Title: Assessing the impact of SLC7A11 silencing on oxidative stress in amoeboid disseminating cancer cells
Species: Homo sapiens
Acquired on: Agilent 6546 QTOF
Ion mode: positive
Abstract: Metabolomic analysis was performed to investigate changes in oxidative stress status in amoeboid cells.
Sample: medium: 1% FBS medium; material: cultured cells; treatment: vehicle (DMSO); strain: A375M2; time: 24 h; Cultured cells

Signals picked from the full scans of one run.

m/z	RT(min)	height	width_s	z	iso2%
129.138	2.92	4.2e5	5	1	-
112.111	2.92	3.5e5	5	1	-
203.221	2.92	1.1e5	5	1	-
226.950	2.94	3.9e4	6	-	-
286.879	2.97	6.3e4	4	-	-
264.897	2.97	5.2e4	5	-	-
354.866	2.97	3.6e4	4	-	-
186.910	3.00	5.1e4	5	-	-
164.929	3.02	5.1e4	5	-	-
537.192	3.19	1.6e5	4	1	-
296.064	3.19	3.8e4	5	1	7
280.090	3.20	1.8e5	6	1	2
221.017	3.20	1.0e5	6	1	2
258.109	3.22	7.5e5	8	1	2
104.106	3.22	3.3e5	8	1	-
124.999	3.22	1.4e5	10	1	-
166.062	3.22	5.9e4	8	1	-
214.005	3.27	6.1e4	8	1	4
118.085	3.29	6.0e4	6	1	-
137.070	3.35	5.1e5	7	1	1
162.111	3.35	4.0e5	7	1	1
103.038	3.35	7.9e4	7	1	3
102.090	3.35	7.4e4	7	1	-
354.075	3.37	3.7e4	5	1	-
197.127	3.39	8.3e4	4	1	-
332.093	3.39	6.2e4	5	1	-
122.070	3.40	2.5e5	4	1	-
184.072	3.40	2.0e5	17	1	-
144.047	3.40	1.0e5	4	1	7
508.000	3.44	2.3e5	6	1	4
529.982	3.44	1.5e5	9	1	4
551.963	3.45	8.2e4	9	1	6
132.076	3.47	8.6e5	5	1	1
114.065	3.47	4.4e4	6	1	-
573.945	3.49	4.5e4	7	1	5
271.211	3.50	6.3e5	5	1	1
146.117	3.50	6.9e4	5	-	-
254.185	3.52	3.0e5	8	1	2
112.111	3.52	7.5e4	8	1	-
183.112	3.52	5.8e4	9	1	-
197.127	3.54	3.0e5	7	1	1
328.269	3.54	1.8e5	7	1	3
112.050	3.54	7.4e4	5	-	-
428.034	3.54	6.6e4	5	1	-
129.138	3.54	6.2e4	9	1	-
155.080	3.54	5.4e4	9	1	-
369.247	3.54	4.9e4	4	1	-
450.016	3.54	4.6e4	5	1	-
346.039	3.54	4.0e4	5	-	-
664.113	3.55	3.2e5	5	1	6
136.061	3.55	1.3e5	6	1	-
686.094	3.55	1.3e5	5	1	8
123.054	3.55	7.6e4	5	1	-
564.047	3.55	7.3e4	5	1	5
484.274	3.55	5.9e4	4	1	-
586.028	3.55	5.7e4	5	1	-
200.138	3.55	5.7e4	8	1	-
542.065	3.55	4.8e4	5	1	-
348.068	3.55	3.8e4	6	1	-
396.259	3.57	3.0e6	6	1	4
453.316	3.57	4.6e5	7	1	4
340.269	3.57	8.0e4	6	1	-
313.221	3.57	7.9e4	5	1	-
708.076	3.57	3.9e4	5	1	-
465.316	3.59	7.1e5	5	1	5
204.122	3.59	2.7e5	5	1	1
283.211	3.59	1.6e5	6	1	2
209.127	3.59	1.4e5	5	1	-
524.189	3.59	1.1e5	5	1	6
272.159	3.59	9.4e4	6	1	-
144.101	3.59	7.4e4	6	1	-
169.096	3.59	6.6e4	5	1	-
252.169	3.59	5.2e4	6	1	-
214.154	3.59	4.1e4	6	1	-
145.049	3.59	3.9e4	5	1	-
202.179	3.60	9.7e4	6	1	-
102.090	3.60	4.9e4	6	1	-
314.205	3.60	4.3e4	5	1	-
485.355	3.62	3.7e4	5	1	-
152.070	3.64	2.2e5	6	1	-
134.059	3.64	1.7e5	6	1	-
124.075	3.64	8.0e4	6	1	-
300.165	3.67	6.8e5	6	1	2
195.112	3.67	9.5e4	7	1	-
385.072	3.79	3.8e4	13	1	-
363.090	3.82	4.3e4	11	1	5
118.920	3.97	3.9e4	29	-	-
283.211	4.15	9.6e4	5	1	-
110.975	4.17	7.0e4	8	1	-
396.258	4.17	4.4e4	9	1	-
152.070	4.19	2.9e5	6	1	-
134.059	4.19	1.6e5	6	1	-
154.964	4.19	9.2e4	7	1	-
124.075	4.19	6.4e4	7	1	-
270.974	4.19	5.1e4	5	1	-
170.080	4.19	4.1e4	7	1	-
204.122	4.19	3.9e4	7	1	-
133.031	4.20	1.3e5	5	1	6
150.057	4.20	1.3e5	5	1	-
169.096	4.20	1.1e5	8	1	-
104.052	4.20	9.9e4	5	1	5
215.015	4.20	8.7e4	5	1	-
363.090	4.20	7.8e4	6	1	-
272.159	4.20	6.5e4	7	-	-
102.054	4.20	5.5e4	16	-	-
209.127	4.20	5.0e4	7	1	-
346.990	4.20	4.1e4	5	1	-
123.054	4.20	3.6e4	5	-	-
481.041	4.22	6.8e4	5	1	-
341.109	4.22	4.2e4	5	1	-
273.050	4.24	3.9e5	10	1	5
523.108	4.24	6.8e4	7	1	15
773.170	4.24	4.7e4	6	1	19
567.074	4.24	4.5e4	8	1	14
561.058	4.24	3.7e4	9	1	14
300.165	4.25	1.2e6	12	1	2
289.015	4.25	1.8e5	17	1	7
195.111	4.25	1.5e5	11	1	-
152.037	4.25	9.3e4	13	1	6
539.076	4.25	7.6e4	8	1	13
241.117	4.25	3.9e4	11	1	-
348.120	4.25	3.8e4	85	1	-
789.136	4.25	3.7e4	7	1	21
251.068	4.27	4.2e5	11	1	5
295.032	4.27	1.8e5	15	1	6
130.049	4.27	5.3e4	6	1	-
418.056	4.27	5.0e4	6	1	-
501.129	4.27	4.2e4	9	1	12
155.080	4.31	1.7e6	16	1	1
113.070	4.31	2.3e5	16	1	-
201.086	4.31	2.0e5	12	1	1
126.054	4.32	8.4e5	16	1	1
489.093	4.32	7.4e4	10	1	9
453.316	4.34	1.3e5	18	1	5
239.032	4.37	4.2e4	21	1	-
223.068	4.39	1.3e5	17	-	-
245.049	4.39	5.6e4	21	-	-
171.112	4.41	5.7e4	33	1	-
344.057	4.42	9.7e4	18	1	5
118.920	4.89	6.4e4	143	-	-
185.091	4.99	3.5e5	40	1	-
253.078	5.04	1.2e5	23	1	3
231.096	5.04	6.1e4	33	-	-
119.048	5.09	1.1e5	25	1	-
136.075	5.11	3.4e5	24	1	1
182.080	5.11	7.4e4	23	-	-
123.043	5.12	2.1e5	24	1	1
165.053	5.12	8.5e4	24	1	-
147.043	5.12	4.5e4	24	-	-
204.122	5.14	4.8e4	9	1	-
272.159	5.17	6.9e4	12	1	-
209.127	5.19	4.6e4	12	1	-
390.880	5.46	5.3e4	125	-	-
158.960	5.56	6.9e4	130	-	-
176.970	5.61	5.0e4	127	-	-
196.906	5.62	9.7e4	141	-	-
251.068	5.69	7.7e4	15	1	8
273.050	5.69	7.7e4	16	-	-
464.977	5.69	3.9e4	16	-	-
289.015	5.71	7.6e4	17	-	-
295.032	5.71	3.7e4	15	1	8
155.081	5.99	5.0e5	12	1	1
126.054	5.99	4.2e5	22	1	1
201.086	5.99	5.5e4	10	-	-
113.070	6.01	6.5e4	12	1	-
214.917	6.17	1.4e5	141	-	-
396.258	6.19	1.5e5	14	1	-
396.258	6.67	1.7e5	5	1	5
185.091	6.69	2.3e5	11	1	1
231.096	6.69	5.0e4	10	1	-
152.069	6.71	8.8e4	5	1	-
134.059	6.71	4.0e4	5	1	-
300.165	6.81	8.0e5	6	1	2
195.111	6.81	7.9e4	6	1	-
283.211	6.82	3.1e5	4	1	-
169.096	6.82	3.0e5	7	1	1
214.153	6.82	3.7e4	4	1	-
281.123	6.87	1.2e6	14	1	2
235.117	6.87	7.6e5	13	1	-
109.063	6.87	7.9e4	13	-	-
110.070	6.87	7.6e4	14	1	-
344.056	6.89	2.0e5	5	1	3
322.074	6.89	5.7e4	5	1	-
348.120	6.89	5.4e4	17	1	7
156.075	6.89	4.3e4	17	1	-
132.101	6.91	1.0e5	22	1	-
136.075	6.92	2.9e5	5	1	-
123.043	6.92	1.7e5	5	1	-
119.048	6.92	8.4e4	5	1	-
165.053	6.92	6.2e4	5	1	-
182.080	6.92	4.2e4	5	-	-
147.043	6.92	3.7e4	5	1	-
294.104	6.99	2.1e6	7	1	2
209.091	6.99	1.5e6	7	1	-
255.096	6.99	1.0e6	7	1	-
272.122	6.99	7.5e5	6	1	2
453.315	6.99	7.4e5	5	1	4
130.049	6.99	4.5e5	6	1	1
226.117	6.99	4.0e5	7	1	-
156.064	6.99	2.1e5	7	1	-
